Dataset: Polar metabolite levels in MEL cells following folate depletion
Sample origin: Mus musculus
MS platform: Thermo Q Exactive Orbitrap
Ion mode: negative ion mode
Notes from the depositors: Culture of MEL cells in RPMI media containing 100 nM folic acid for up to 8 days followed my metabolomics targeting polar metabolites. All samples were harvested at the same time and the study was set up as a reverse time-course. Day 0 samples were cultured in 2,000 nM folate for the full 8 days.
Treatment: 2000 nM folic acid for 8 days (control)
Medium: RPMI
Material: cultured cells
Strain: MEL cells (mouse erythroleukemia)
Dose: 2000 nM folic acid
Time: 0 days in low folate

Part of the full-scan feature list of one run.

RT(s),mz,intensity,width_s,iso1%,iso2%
157,109.942,3.6e4,142,-,-
157,763.518,3.0e4,9,-,-
158,154.948,9.0e4,10,-,-
158,356.173,7.0e4,55,-,-
158,958.525,4.4e4,51,68,-
158,341.197,3.6e4,117,-,-
158,197.970,2.7e4,13,-,-
158,241.109,2.5e4,6,-,-
160,232.925,3.5e5,7,-,-
160,194.941,1.1e5,7,-,-
160,173.958,1.0e5,10,-,-
160,174.955,6.0e4,15,-,-
160,202.055,5.3e4,31,-,-
160,148.052,3.7e4,12,-,-
160,97.041,3.0e4,19,-,-
160,165.056,2.5e4,15,-,-
161,131.072,2.1e5,54,-,-
161,125.901,8.6e4,13,-,-
161,206.014,7.5e4,22,-,-
161,249.023,6.9e4,10,-,-
161,149.082,4.6e4,15,-,-
161,94.950,3.4e4,89,-,-
161,275.168,3.1e4,44,-,-
161,177.093,2.9e4,31,-,-
161,134.865,2.9e4,26,-,-
161,874.625,2.7e4,39,-,-
161,311.224,2.3e4,22,-,-
163,371.061,2.5e5,18,20,-
163,159.030,8.5e4,19,-,-
163,172.098,7.7e4,35,-,-
163,245.104,3.9e4,41,-,-
163,140.036,3.8e4,191,-,-
163,167.072,3.2e4,91,-,-
163,111.057,3.0e4,52,-,-
163,141.067,2.4e4,32,-,-
163,183.140,2.4e4,35,-,-
164,160.044,9.6e4,23,-,-
164,250.948,7.1e4,238,-,-
164,289.094,5.9e4,20,-,-
164,355.066,2.5e4,12,-,-
166,134.048,4.8e5,19,-,-
166,181.992,1.4e5,12,-,-
166,129.067,2.8e4,10,-,-
166,732.488,2.5e4,19,-,-
167,204.052,7.1e4,22,-,-
167,296.083,5.6e4,16,-,-
167,227.166,3.1e4,47,-,-
167,299.150,2.9e4,25,-,-
167,750.550,2.4e4,20,-,-
167,884.545,2.3e4,15,-,-
169,220.066,1.2e5,29,-,-
169,233.104,7.9e4,42,-,-
169,192.067,5.0e4,34,-,-
169,241.120,2.8e4,10,-,-
170,144.031,2.1e5,20,-,-
170,72.009,1.0e5,7,-,-
170,91.040,3.4e4,36,-,-
170,241.182,3.3e4,19,-,-
170,211.062,3.1e4,29,-,-
170,185.046,2.8e4,26,-,-
170,229.145,2.7e4,23,-,-
170,118.041,2.6e4,16,-,-
170,229.072,2.5e4,18,-,-
171,125.901,8.1e4,19,-,-
171,235.954,4.2e4,134,-,-
171,254.068,2.4e4,9,-,-
173,115.040,3.6e5,20,-,-
173,227.141,7.1e4,111,-,-
173,255.088,3.8e4,20,-,-
173,146.927,2.4e4,18,-,-
174,141.020,3.2e4,31,-,-
174,460.332,3.2e4,70,-,-
174,297.172,2.6e4,20,-,-
174,153.031,2.3e4,13,-,-
176,280.237,3.0e4,12,-,-
176,184.062,2.5e4,15,-,-
177,188.987,6.1e4,9,-,-
177,323.151,3.4e4,34,-,-
177,126.002,2.8e4,16,-,-
177,123.009,2.7e4,22,-,-
177,381.233,2.3e4,7,-,-
179,158.083,1.3e5,45,-,-
179,133.087,8.2e4,25,-,-
179,98.967,5.3e4,197,-,-
179,385.095,3.4e4,15,-,-
179,765.532,3.0e4,23,-,-
179,127.015,2.3e4,10,-,-
180,273.092,9.3e4,45,-,-
180,125.036,7.7e4,37,-,-
180,188.093,7.4e4,34,-,-
180,121.076,5.3e4,10,-,-
180,235.110,4.1e4,25,-,-
180,99.045,4.1e4,63,-,-
180,108.997,3.9e4,10,-,-
180,182.989,3.5e4,108,-,-
180,185.040,3.5e4,20,-,-
180,215.130,2.4e4,10,-,-
182,257.079,3.8e4,9,-,-
182,187.135,3.0e4,10,-,-
182,213.114,2.6e4,23,-,-
183,85.066,4.1e4,23,-,-
183,178.052,3.2e4,18,-,-
183,154.015,3.1e4,42,-,-
183,313.130,3.0e4,15,-,-
183,125.025,2.5e4,26,-,-
185,170.997,9.7e4,214,-,-
185,100.946,5.9e4,10,-,-
185,460.177,4.9e4,18,-,-
185,157.015,3.7e4,12,-,-
185,211.029,2.8e4,9,-,-
185,82.041,2.6e4,44,-,-
186,98.949,1.7e5,10,-,-
186,125.900,7.3e4,12,-,-
186,149.028,4.2e4,15,-,-
186,349.098,3.8e4,13,-,-
186,255.161,2.4e4,12,-,-
187,205.036,3.2e5,29,-,-
187,105.056,7.3e4,10,-,-
187,173.046,3.5e4,67,-,-
187,95.025,3.3e4,23,-,-
187,180.016,3.0e4,39,-,-
187,150.002,2.6e4,41,-,-
189,161.046,3.2e5,19,-,-
189,201.125,8.0e4,34,-,-
189,215.104,4.1e4,25,-,-
189,133.992,3.6e4,13,-,-
189,139.052,3.3e4,6,-,-
189,168.078,3.3e4,9,-,-
189,95.006,3.0e4,61,-,-
190,195.906,8.5e4,108,-,-
190,162.903,5.6e4,13,-,-
190,164.900,4.2e4,7,-,-
190,215.013,3.3e4,7,-,-
190,265.120,3.1e4,19,-,-
190,285.272,2.4e4,16,-,-
190,148.953,2.4e4,12,-,-
192,194.906,4.6e5,127,-,-
192,131.035,1.1e5,34,-,-
192,375.032,7.9e4,15,-,-
192,176.523,2.7e4,7,-,-
193,317.115,3.0e4,15,-,-
193,132.049,2.9e4,28,-,-
193,179.072,2.8e4,25,-,-
193,323.151,2.5e4,9,-,-
193,215.039,2.3e4,9,-,-
195,127.030,4.3e5,12,-,-
195,220.147,4.1e4,207,-,-
195,126.056,3.3e4,123,-,-
195,213.514,2.8e4,10,-,-
195,251.130,2.7e4,29,-,-
195,356.050,2.6e4,12,-,-
196,176.039,4.6e5,23,7,-
196,232.925,3.6e5,6,-,-
196,176.021,1.1e5,18,-,-
196,186.114,1.1e5,34,-,-
196,194.940,9.8e4,9,-,-
196,183.034,3.6e4,13,-,-
196,206.039,3.0e4,22,-,-
196,234.151,2.6e4,41,-,-
196,260.130,2.6e4,18,-,-
198,117.056,3.1e5,10,-,-
198,130.015,2.1e5,15,-,-
198,139.976,2.5e4,34,-,-
199,146.029,9.3e4,19,-,-
199,227.105,3.8e4,28,-,-
199,229.039,2.7e4,13,-,-
199,225.162,2.3e4,10,-,-
201,173.010,3.7e5,19,-,-
201,281.177,3.6e4,25,-,-
201,192.912,2.8e4,63,-,-
201,215.130,2.7e4,10,-,-
201,260.930,2.4e4,23,-,-
202,360.890,3.4e4,70,-,-
202,481.248,2.9e4,9,-,-
202,219.941,2.3e4,10,-,-
204,310.177,2.9e4,79,-,-
204,263.166,2.7e4,10,-,-
204,177.093,2.6e4,15,-,-
204,169.835,2.4e4,12,-,-
204,276.019,2.4e4,13,-,-
205,114.937,5.7e5,143,-,-
205,130.932,5.2e5,19,-,-
205,117.056,4.2e5,19,7,-
205,85.030,3.6e5,32,-,-
205,116.935,2.9e5,117,-,-
205,257.031,1.6e5,15,-,-
205,152.987,7.1e4,16,-,-
205,146.927,4.6e4,64,-,-
205,762.515,3.1e4,18,-,-
205,94.950,3.0e4,9,-,-
208,161.010,5.5e5,12,7,-
208,232.925,3.5e5,10,-,-
208,135.030,2.8e5,16,-,-
208,132.930,2.4e5,83,-,-
208,275.168,3.2e4,19,-,-
208,163.025,2.8e4,16,-,-
208,270.216,2.4e4,18,-,-
208,353.344,2.4e4,21,-,-
209,130.932,5.3e5,16,-,-
209,220.029,5.2e4,21,-,-
